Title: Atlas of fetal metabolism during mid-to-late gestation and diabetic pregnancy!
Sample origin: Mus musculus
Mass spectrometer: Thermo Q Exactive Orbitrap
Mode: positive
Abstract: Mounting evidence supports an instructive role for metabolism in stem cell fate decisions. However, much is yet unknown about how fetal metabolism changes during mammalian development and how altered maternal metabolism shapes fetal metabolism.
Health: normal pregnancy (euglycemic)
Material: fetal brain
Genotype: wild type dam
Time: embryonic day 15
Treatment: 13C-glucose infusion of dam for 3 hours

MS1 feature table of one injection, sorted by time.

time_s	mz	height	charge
639	563.9462	2.7e4	-
639	466.0113	2.5e4	-
639	524.9532	2.4e4	-
639	569.9510	1.9e4	-
639	561.9667	1.4e4	-
639	541.9795	1.4e4	-
639	299.3042	6.8e3	-
643	211.0635	1.9e5	-
643	213.0701	6.3e4	-
643	205.1288	4.3e4	-
643	193.0335	4.2e4	-
643	296.0961	4.1e4	-
643	214.0735	2.8e4	-
643	147.0282	2.5e4	-
643	194.0369	1.9e4	-
643	698.9675	1.8e4	-
643	298.1029	1.8e4	-
643	226.0819	1.3e4	-
643	200.1274	7.9e3	-
646	212.0677	1.9e5	-
646	230.9892	1.4e5	-
646	218.0252	1.3e5	-
646	297.0553	9.3e4	-
646	264.0701	6.4e4	-
646	232.9959	5.7e4	-
646	231.9923	5.5e4	-
646	219.0288	4.9e4	1
646	298.0586	4.5e4	-
646	299.0618	4.2e4	-
646	256.0290	3.8e4	-
646	606.0814	3.5e4	1
646	212.0726	3.1e4	-
646	409.0478	2.5e4	-
646	224.0753	2.4e4	-
646	297.0995	2.2e4	-
646	408.0444	2.2e4	-
646	274.0393	2.1e4	-
646	239.0036	2.0e4	-
646	278.0107	2.0e4	-
646	407.0411	1.9e4	-
646	369.0427	1.9e4	-
646	238.0005	1.8e4	-
646	300.0649	1.7e4	-
646	233.9990	1.7e4	-
646	257.0323	1.7e4	-
646	258.0356	1.7e4	-
646	171.1370	1.6e4	-
646	104.0816	1.6e4	-
646	608.0880	1.5e4	-
646	299.0527	1.3e4	-
646	363.1381	1.3e4	-
646	410.0510	1.3e4	-
646	371.0494	1.2e4	-
646	422.0336	1.1e4	-
646	313.0326	1.1e4	-
646	225.0789	1.1e4	-
646	280.0173	1.1e4	-
646	238.0911	1.0e4	-
646	235.0027	8.8e3	-
646	426.1018	7.4e3	-
646	118.0515	6.8e3	-
646	214.1238	6.8e3	-
649	368.0392	4.6e4	-
649	236.9972	4.3e4	-
649	286.0520	2.8e4	-
649	385.0659	2.0e4	-
649	243.0253	1.1e4	-
649	256.0417	1.1e4	-
649	141.0905	9.6e3	-
649	279.0139	8.0e3	-
653	406.1437	6.9e4	-
653	361.0380	9.2e3	-
653	299.9927	9.2e3	-
653	359.0316	8.9e3	-
656	341.0016	1.2e5	1
656	322.9911	4.1e4	1
656	344.0117	3.8e4	-
656	326.0010	1.3e4	-
656	324.9976	1.3e4	-
656	158.0958	1.1e4	-
656	346.0184	1.0e4	-
656	270.1798	1.0e4	-
660	483.9896	2.1e5	1
660	212.0139	5.2e4	-
660	212.1776	5.1e4	-
660	362.9834	4.3e4	1
660	250.0368	4.2e4	1
660	103.0867	3.9e4	-
660	190.1563	2.7e4	-
660	546.9845	2.6e4	-
660	347.0217	2.5e4	-
660	505.9723	2.5e4	-
660	340.0613	2.5e4	-
660	243.1364	2.3e4	-
660	522.9854	2.1e4	-
660	527.0311	1.8e4	-
660	345.0149	1.5e4	-
660	384.9654	1.5e4	-
660	365.9934	1.4e4	-
660	364.9902	1.3e4	-
660	369.0037	1.1e4	-
660	118.0683	1.1e4	-
660	144.1378	9.2e3	-
660	192.1668	8.0e3	-
660	112.0505	7.4e3	-
660	152.0700	6.6e3	-
663	306.0917	2.0e5	1
663	306.0740	9.2e4	-
663	328.0734	8.0e4	-
663	298.1859	6.8e4	1
663	372.0334	5.4e4	-
663	505.9564	4.8e4	-
663	402.2248	1.8e4	-
663	551.9508	9.4e3	-
663	233.1487	9.3e3	-
663	271.2255	7.5e3	-
666	175.1435	4.1e4	-
666	212.1240	3.2e4	-
666	189.1292	2.5e4	-
666	527.9387	1.9e4	-
666	213.1198	1.4e4	-
666	328.0564	1.1e4	-
666	185.1166	8.1e3	-
666	146.1170	7.8e3	-
670	112.0869	7.4e4	-
670	344.1832	5.4e4	1
670	133.1014	2.2e4	-
670	133.0912	2.1e4	-
670	133.1373	2.1e4	-
670	177.0604	2.1e4	-
670	464.0791	1.5e4	-
670	387.1381	1.4e4	-
670	133.1167	8.1e3	-
670	134.1171	7.4e3	-
673	155.0785	5.2e4	-
673	424.1000	5.1e4	1
673	136.1067	3.9e4	-
673	163.1071	2.3e4	-
673	70.0656	1.5e4	-
673	446.0818	1.3e4	-
673	137.1100	1.3e4	-
673	116.0841	1.0e4	-
673	119.0805	1.0e4	-
673	332.0522	9.0e3	-
677	134.0939	2.7e4	-
677	133.0917	2.4e4	-
677	133.0555	2.3e4	-
677	239.9312	8.9e3	-
680	133.1131	3.8e4	-
680	235.1636	1.3e4	-
680	201.9720	1.1e4	-
680	157.0853	8.9e3	-
680	195.0584	6.3e3	-
680	262.9058	5.3e3	-
684	185.1278	5.9e4	2
684	214.6459	1.3e4	-
684	202.6464	1.1e4	-
687	369.2478	1.6e5	1
691	100.1122	9.8e4	1
691	358.0281	4.5e4	-
691	406.1437	1.6e4	-
691	625.0036	1.4e4	-
691	150.0666	5.9e3	-
694	598.0654	9.6e4	1
694	603.0212	2.9e4	-
694	405.0078	1.9e4	-
694	257.1517	1.5e4	-
694	422.0338	1.1e4	-
694	601.0748	1.1e4	-
694	604.0854	8.2e3	-
694	174.1594	7.6e3	-
694	177.1116	5.5e3	-
694	213.1114	4.8e3	-
697	357.2478	1.7e5	1
697	161.1043	4.1e4	-
697	161.1487	4.0e4	-
697	161.1208	3.5e4	-
697	499.0775	2.0e4	-
697	95.0605	1.1e4	-
697	164.1275	9.2e3	-
697	240.1697	8.4e3	-
697	193.0012	6.4e3	-
697	220.1767	5.3e3	-
701	372.2144	1.8e5	1
701	523.9957	1.1e5	1
701	179.1278	8.8e4	-
701	212.1246	5.0e4	-
701	144.1014	4.1e4	-
701	205.0917	3.6e4	-
701	563.9749	2.7e4	-
701	243.1567	2.3e4	-
701	545.9778	1.8e4	-
701	586.9914	1.6e4	-
701	562.9914	1.3e4	-
701	281.0860	1.3e4	-
701	585.9571	1.3e4	-
701	581.0018	1.1e4	-
701	218.1490	1.1e4	-
701	303.0678	9.2e3	-
701	171.0877	7.9e3	-
